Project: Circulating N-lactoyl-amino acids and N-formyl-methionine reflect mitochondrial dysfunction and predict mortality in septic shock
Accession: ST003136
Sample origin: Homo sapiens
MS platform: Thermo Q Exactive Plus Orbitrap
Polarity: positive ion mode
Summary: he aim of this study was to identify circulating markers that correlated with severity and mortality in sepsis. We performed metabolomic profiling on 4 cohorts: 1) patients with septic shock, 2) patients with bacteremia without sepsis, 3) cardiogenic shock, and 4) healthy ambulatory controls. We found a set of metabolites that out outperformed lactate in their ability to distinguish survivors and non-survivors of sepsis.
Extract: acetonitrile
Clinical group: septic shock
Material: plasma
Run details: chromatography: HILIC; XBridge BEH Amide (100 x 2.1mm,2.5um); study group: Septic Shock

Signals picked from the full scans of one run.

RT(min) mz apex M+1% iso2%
3.45 115.050 5.8e6 4 -
3.47 116.107 3.8e7 7 -
3.47 257.150 2.6e7 12 1
3.47 271.092 1.3e7 11 2
3.47 181.061 9.3e6 8 -
3.47 139.050 3.5e6 6 -
3.47 378.177 2.6e6 18 -
3.53 102.103 5.2e6 - -
3.55 181.053 2.9e7 7 5
3.55 163.042 4.7e6 6 4
3.55 84.044 4.1e6 - -
3.55 530.104 3.7e6 23 3
3.55 150.113 2.9e6 6 -
3.59 100.050 3.3e6 - -
3.61 112.051 4.6e6 5 -
3.61 182.067 3.1e6 7 -
3.63 713.067 5.7e6 11 -
3.63 245.150 5.2e6 11 -
3.63 338.050 3.2e6 - -
3.65 100.051 4.4e7 3 -
3.65 84.044 1.2e7 - -
3.65 332.243 7.9e6 17 -
3.65 139.063 5.8e6 10 -
3.65 199.083 3.5e6 6 -
3.65 212.092 3.4e6 9 -
3.65 181.072 2.4e6 8 -
3.67 243.134 9.5e7 12 1
3.67 226.107 3.0e6 13 -
3.69 91.054 2.5e7 7 2
3.70 265.119 1.4e9 14 1
3.70 130.050 1.2e8 5 1
3.70 248.092 3.2e7 13 1
3.70 364.161 2.6e7 18 -
3.70 247.108 1.9e7 15 -
3.70 129.066 1.9e7 5 2
3.70 202.053 1.3e7 9 4
3.70 287.100 1.3e7 12 -
3.70 304.129 1.2e7 15 -
3.70 304.212 1.1e7 13 -
3.70 136.076 1.0e7 7 -
3.70 147.076 9.9e6 6 6
3.70 715.064 5.1e6 - -
3.70 711.070 4.8e6 12 -
3.70 551.211 4.2e6 - -
3.70 89.090 4.0e6 - -
3.70 709.073 2.8e6 - -
3.70 83.060 2.8e6 - -
3.70 717.061 2.7e6 - -
3.70 171.076 2.6e6 - -
3.72 302.123 6.5e6 15 -
3.72 393.129 5.5e6 23 -
3.74 313.085 3.6e7 14 4
3.74 206.085 7.1e6 - -
3.74 157.061 5.0e6 - -
3.74 188.074 3.4e6 - -
3.74 186.076 3.1e6 - -
3.74 332.134 2.7e6 - -
3.76 169.061 2.2e7 8 -
3.76 340.040 8.6e6 15 34
3.76 255.098 7.9e6 13 -
3.76 216.087 4.1e6 - -
3.76 182.048 3.3e6 - -
3.76 108.081 2.6e6 8 -
3.78 130.061 1.2e8 4 -
3.78 394.172 2.6e7 17 2
3.78 175.071 1.5e7 6 -
3.78 271.092 9.6e6 13 -
3.78 323.171 8.1e6 - -
3.80 121.029 8.8e7 8 -
3.80 255.227 4.9e7 12 1
3.80 196.061 3.9e7 9 -
3.80 392.101 1.2e7 18 5
3.80 286.140 5.6e6 13 18
3.82 421.160 1.3e7 22 3
3.82 406.134 5.2e6 19 -
3.84 274.119 8.7e6 15 -
3.84 297.108 6.2e6 16 -
3.84 266.138 3.6e6 18 -
3.84 231.134 3.4e6 - -
3.86 162.055 9.2e6 9 -
3.86 326.054 4.4e6 9 -
3.88 246.170 1.2e7 13 -
3.88 530.104 1.2e7 25 3
3.88 257.226 2.6e6 19 -
3.90 134.060 3.5e6 9 -
3.92 392.155 3.5e7 17 3
3.92 199.097 1.7e7 10 -
3.92 375.129 7.0e6 16 3
3.92 125.060 5.1e6 8 -
3.92 163.075 4.5e6 11 -
3.92 151.075 3.0e6 11 -
3.94 397.111 4.6e7 18 3
3.94 263.103 1.5e7 14 -
3.94 413.084 3.0e6 15 -
3.96 318.118 6.5e6 14 -
3.96 285.085 5.2e6 13 -
3.96 323.074 5.1e6 15 -
3.96 219.084 3.2e6 8 5
3.98 281.113 4.1e6 13 -
3.98 303.095 2.6e6 - -
4.00 162.022 4.9e6 6 5
4.00 118.123 3.5e6 6 -
4.02 244.154 3.2e6 11 -
4.02 476.337 2.9e6 29 5
4.04 86.096 3.7e6 - -
4.04 157.047 2.5e6 - -
4.06 175.071 8.0e7 6 1
4.06 205.097 4.6e7 12 1
4.06 188.071 3.1e7 12 -
4.06 138.055 8.3e6 7 -
4.07 560.306 6.4e6 29 8
4.07 285.144 3.8e6 15 -
4.07 88.087 3.4e6 4 -
4.09 259.050 2.9e7 8 4
4.09 579.218 2.1e7 28 7
4.09 74.071 1.1e7 3 -
4.09 433.182 1.0e7 19 4
4.09 125.060 7.8e6 7 -
4.09 276.017 5.5e6 10 6
4.09 118.065 4.1e6 8 7
4.09 549.192 3.9e6 26 -
4.09 413.084 3.2e6 17 6
4.11 166.086 2.6e8 10 -
4.11 392.155 1.5e8 18 3
4.11 120.081 1.1e8 9 -
4.11 540.208 1.1e8 28 6
4.11 199.096 2.7e7 9 -
4.11 375.128 2.5e7 18 3
4.11 103.054 9.5e6 8 -
4.11 163.075 7.5e6 11 -
4.11 151.075 5.1e6 10 -
4.11 566.226 4.9e6 29 -
4.11 357.118 4.0e6 20 -
4.13 397.111 5.2e7 17 3
4.13 192.105 1.4e7 8 -
4.13 209.092 1.1e7 10 -
4.13 175.079 8.0e6 9 -
4.13 583.214 5.2e6 27 8
4.15 281.113 7.1e7 14 1
4.15 235.173 4.0e7 11 1
4.15 446.192 6.4e6 25 39
4.15 424.091 4.8e6 18 -
4.15 130.050 4.1e6 5 -
4.15 107.049 3.0e6 8 -
4.15 472.211 2.8e6 - -
4.15 455.177 2.7e6 23 -
4.17 303.095 6.1e6 14 -
4.17 339.166 4.5e6 17 10
4.17 490.286 3.7e6 20 -
4.17 220.064 2.8e6 9 -
4.19 232.154 5.5e7 12 1
4.19 86.096 1.3e7 - -
4.19 446.259 7.6e6 19 4
4.21 506.223 1.0e7 27 4
4.21 287.160 5.4e6 13 -
4.23 362.090 1.6e7 15 4
4.23 94.065 1.5e7 2 -
4.23 402.233 9.6e6 17 4
4.23 186.058 4.3e6 8 5
4.23 187.058 3.3e6 7 -
4.25 132.102 2.6e8 0 -
4.25 86.096 8.4e7 0 -
4.25 133.105 1.7e7 3 -
4.25 358.207 1.2e7 15 2
4.25 87.100 4.9e6 2 -
4.25 363.162 3.5e6 14 -
4.27 94.065 7.8e7 9 -
4.27 314.181 1.8e7 11 2
4.27 319.136 5.9e6 13 -
4.27 297.154 4.6e6 13 -
4.27 383.095 2.5e6 16 -
4.29 115.087 5.2e6 5 -
4.29 908.956 4.7e6 27 6
4.29 353.220 2.9e6 44 -
4.31 794.888 2.6e6 20 -
4.33 94.065 1.0e8 7 -
4.33 481.132 1.9e7 21 7
4.33 253.128 1.5e7 10 18
4.33 270.155 1.5e7 11 2
4.33 202.119 1.4e7 8 3
4.33 275.110 9.2e6 10 2
4.33 505.185 3.3e6 26 -
4.33 576.106 2.6e6 27 -
4.35 241.070 1.2e7 20 -
4.35 391.117 4.0e6 15 -
4.35 198.058 2.4e6 - -
4.36 276.181 4.9e6 16 -
4.38 246.109 8.0e7 10 1
4.38 209.102 2.4e7 8 1
4.38 231.084 1.4e7 8 -
4.38 114.066 6.4e6 - -
4.38 226.128 4.9e6 8 -
4.38 220.118 3.7e6 10 -
4.38 304.161 2.6e6 10 -
4.38 163.096 2.5e6 - -
4.40 100.076 9.6e6 5 -
4.40 340.196 3.0e6 13 -
4.40 268.090 2.6e6 9 -
4.42 160.097 4.6e6 7 -
4.44 132.102 1.4e8 0 -
